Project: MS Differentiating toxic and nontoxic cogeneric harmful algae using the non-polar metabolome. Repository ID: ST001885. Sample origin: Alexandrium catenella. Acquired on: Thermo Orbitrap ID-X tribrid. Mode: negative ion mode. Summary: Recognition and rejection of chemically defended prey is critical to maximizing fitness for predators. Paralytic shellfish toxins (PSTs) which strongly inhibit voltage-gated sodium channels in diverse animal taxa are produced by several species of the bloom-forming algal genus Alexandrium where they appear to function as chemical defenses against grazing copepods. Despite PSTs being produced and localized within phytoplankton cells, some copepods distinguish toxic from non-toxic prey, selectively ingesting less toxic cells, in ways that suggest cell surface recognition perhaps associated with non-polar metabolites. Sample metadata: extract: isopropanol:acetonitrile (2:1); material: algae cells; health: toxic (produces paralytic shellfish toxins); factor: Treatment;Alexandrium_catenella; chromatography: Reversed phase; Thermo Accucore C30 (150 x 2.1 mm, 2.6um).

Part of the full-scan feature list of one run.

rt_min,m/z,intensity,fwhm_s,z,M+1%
0.77,207.949,1.5e5,6,-,-
0.77,150.947,1.5e5,5,-,-
0.77,522.915,1.4e5,6,-,-
0.77,287.922,1.3e5,6,-,-
0.77,446.835,1.3e5,2,-,-
0.77,380.844,1.3e5,4,-,-
0.77,271.889,1.1e5,6,-,-
0.77,482.860,1.1e5,3,-,-
0.77,502.857,1.0e5,5,-,-
0.77,284.078,9.7e4,5,-,-
0.77,514.884,9.5e4,5,-,-
0.77,211.980,8.8e4,6,-,-
0.77,358.850,8.8e4,4,-,-
0.78,342.943,1.5e5,7,-,-
0.78,175.977,1.5e5,6,-,-
0.78,232.998,1.4e5,6,-,-
0.78,466.893,1.2e5,4,-,-
0.78,160.983,1.2e5,14,-,-
0.78,514.326,1.1e5,4,-,-
0.78,337.988,8.8e4,5,-,-
0.78,340.946,4.5e5,7,-,-
0.78,444.898,3.6e5,6,1,30
0.78,492.889,1.6e5,4,-,-
0.78,456.925,1.3e5,5,-,-
0.78,261.044,1.1e5,8,-,-
0.78,480.863,1.1e5,5,-,-
0.79,193.916,4.7e5,8,-,-
0.79,433.118,3.5e5,11,1,32
0.79,296.078,2.7e5,8,-,-
0.79,261.138,2.7e5,6,-,-
0.79,237.044,2.5e5,8,-,-
0.79,454.927,2.4e5,7,-,-
0.79,264.052,2.2e5,7,-,-
0.79,225.906,2.1e5,6,-,-
0.79,276.073,1.6e5,11,-,-
0.79,490.892,1.4e5,7,-,-
0.79,207.007,1.3e5,7,-,-
0.79,380.905,1.3e5,7,-,-
0.79,455.928,1.3e5,6,-,-
0.79,216.994,1.0e5,8,-,-
0.80,220.098,5.1e5,6,-,-
0.80,387.940,4.2e5,4,-,-
0.80,497.335,4.1e5,9,-,-
0.80,388.937,3.9e5,4,1,24
0.80,165.022,3.7e5,10,-,-
0.80,293.080,2.8e5,4,-,-
0.80,321.038,2.5e5,7,-,-
0.80,241.917,2.1e5,9,-,-
0.80,227.093,1.9e5,8,-,-
0.80,209.944,1.9e5,9,-,-
0.80,307.096,1.8e5,7,-,-
0.80,291.065,1.8e5,5,-,-
0.80,263.070,1.7e5,5,-,-
0.80,281.103,1.6e5,7,-,-
0.80,275.069,1.5e5,4,-,-
0.80,321.111,1.5e5,8,-,-
0.80,365.101,1.4e5,5,-,-
0.80,199.098,1.4e5,11,-,-
0.80,379.908,1.3e5,6,-,-
0.80,289.085,1.3e5,7,-,-
0.80,433.127,1.2e5,5,-,-
0.80,285.090,1.2e5,5,-,-
0.80,335.090,1.2e5,8,-,-
0.80,385.106,1.2e5,8,-,-
0.80,240.052,1.2e5,7,-,-
0.80,305.080,1.1e5,6,-,-
0.80,345.147,1.1e5,6,-,-
0.80,345.111,1.0e5,6,-,-
0.80,434.195,1.0e5,7,-,-
0.80,408.143,1.0e5,7,-,-
0.80,162.842,1.0e5,6,-,-
0.80,371.135,1.0e5,6,-,-
0.80,568.907,1.0e5,3,-,-
0.80,249.044,9.9e4,7,-,-
0.80,251.060,9.4e4,7,-,-
0.81,351.145,3.5e5,13,-,-
0.81,407.112,3.4e5,5,-,-
0.81,303.101,3.4e5,6,1,33
0.81,332.150,3.3e5,4,-,-
0.81,375.121,3.1e5,8,-,-
0.81,467.160,2.8e5,7,-,-
0.81,517.186,2.8e5,6,-,-
0.81,253.109,2.7e5,11,-,-
0.81,489.190,2.5e5,7,-,-
0.81,333.111,2.5e5,7,-,-
0.81,223.098,2.3e5,8,-,-
0.81,500.921,2.3e5,4,-,-
0.81,363.145,2.3e5,6,-,-
0.81,387.121,2.3e5,7,-,-
0.81,393.155,2.2e5,13,-,-
0.81,403.117,2.2e5,6,-,-
0.81,457.164,2.1e5,6,-,-
0.81,357.111,2.0e5,5,-,-
0.81,307.119,1.9e5,4,-,-
0.81,283.119,1.9e5,9,-,-
0.81,315.100,1.9e5,6,-,-
0.81,445.164,1.8e5,7,-,-
0.81,257.945,1.8e5,6,-,-
0.81,409.127,1.8e5,6,-,-
0.81,349.106,1.8e5,8,-,-
0.81,279.064,1.7e5,4,-,-
0.81,455.148,1.7e5,6,-,-
0.81,347.126,1.5e5,7,-,-
0.81,399.122,1.5e5,6,-,-
0.81,271.119,1.5e5,8,-,-
0.81,502.918,1.5e5,3,-,-
0.81,375.158,1.4e5,10,-,-
0.81,319.132,1.3e5,6,-,-
0.81,317.080,1.3e5,6,-,-
0.81,287.105,1.2e5,14,-,-
0.81,413.174,1.2e5,6,-,-
0.81,435.099,1.2e5,7,-,-
0.81,473.159,1.2e5,10,-,-
0.81,375.181,1.1e5,12,-,-
0.81,419.171,1.0e5,12,-,-
0.81,183.066,1.0e5,6,-,-
0.81,389.161,9.7e4,12,-,-
0.81,765.326,9.3e4,4,-,-
0.81,257.104,9.2e4,7,-,-
0.82,265.109,4.1e5,9,-,-
0.82,483.180,3.5e5,5,-,-
0.82,403.153,3.1e5,6,-,-
0.82,393.122,3.0e5,7,1,37
0.82,331.095,2.9e5,12,-,-
0.82,759.360,2.8e5,4,-,-
0.82,425.159,2.8e5,4,-,-
0.82,387.158,2.7e5,7,-,-
0.82,471.180,2.7e5,7,-,-
0.82,359.126,2.7e5,6,-,-
0.82,313.129,2.6e5,7,-,-
0.82,192.067,2.4e5,6,-,-
0.82,747.316,2.4e5,5,-,-
0.82,501.191,2.4e5,5,-,-
0.82,361.106,2.4e5,4,-,-
0.82,451.138,2.3e5,7,-,-
0.82,377.137,2.1e5,7,-,-
0.82,1198.538,2.1e5,12,-,-
0.82,347.150,2.1e5,8,-,-
0.82,525.168,1.9e5,5,-,-
0.82,435.143,1.9e5,4,-,-
0.82,433.164,1.8e5,8,-,-
0.82,391.116,1.8e5,7,-,-
0.82,429.169,1.7e5,8,-,-
0.82,339.145,1.7e5,8,-,-
0.82,487.175,1.6e5,7,-,-
0.82,351.121,1.6e5,6,-,-
0.82,443.148,1.6e5,6,-,-
0.82,397.187,1.6e5,9,-,-
0.82,485.196,1.5e5,8,-,-
0.82,365.137,1.4e5,7,-,-
0.82,415.117,1.4e5,6,-,-
0.82,352.995,1.4e5,6,-,-
0.82,425.137,1.4e5,3,-,-
0.82,393.169,1.4e5,7,-,-
0.82,349.129,1.4e5,8,-,-
0.82,369.111,1.3e5,7,-,-
0.82,197.082,1.3e5,14,-,-
0.82,611.311,1.3e5,9,-,-
0.82,461.159,1.2e5,8,-,-
0.82,347.090,1.2e5,9,-,-
0.82,393.150,1.1e5,4,-,-
0.82,407.184,1.1e5,3,-,-
0.82,361.123,1.1e5,9,-,-
0.82,335.108,1.1e5,3,-,-
0.82,178.051,1.0e5,8,-,-
0.82,289.917,1.0e5,4,-,-
0.82,373.166,9.9e4,10,-,-
0.82,247.065,9.8e4,3,-,-
0.82,417.135,9.5e4,3,-,-
0.82,156.866,9.4e4,8,-,-
0.82,389.155,9.3e4,3,-,-
0.82,327.100,8.9e4,2,-,-
0.83,415.138,5.5e5,4,-,-
0.83,259.119,4.5e5,8,-,-
0.83,391.153,3.8e5,7,-,-
0.83,343.139,3.6e5,13,-,-
0.83,309.135,3.5e5,8,-,-
0.83,373.142,3.2e5,7,-,-
0.83,423.143,3.1e5,5,-,-
0.83,421.127,2.9e5,6,-,-
0.83,279.124,2.6e5,8,-,-
0.83,361.142,2.5e5,4,-,-
0.83,731.321,2.5e5,4,1,42
0.83,507.157,2.5e5,5,-,-
0.83,343.116,2.3e5,4,-,-
0.83,381.155,2.2e5,9,-,-
0.83,363.121,2.2e5,9,-,-
0.83,355.131,2.1e5,8,-,-
0.83,509.154,2.0e5,4,-,-
0.83,311.114,2.0e5,9,-,-
0.83,407.148,2.0e5,6,-,-
0.83,367.140,1.9e5,13,-,-
0.83,466.186,1.9e5,6,-,-
0.83,385.142,1.8e5,6,-,-
0.83,275.958,1.8e5,9,-,-
0.83,238.072,1.8e5,5,-,-
0.83,403.176,1.7e5,7,-,-
0.83,439.153,1.7e5,8,-,-
0.83,423.124,1.6e5,6,-,-
0.83,455.185,1.6e5,9,-,-
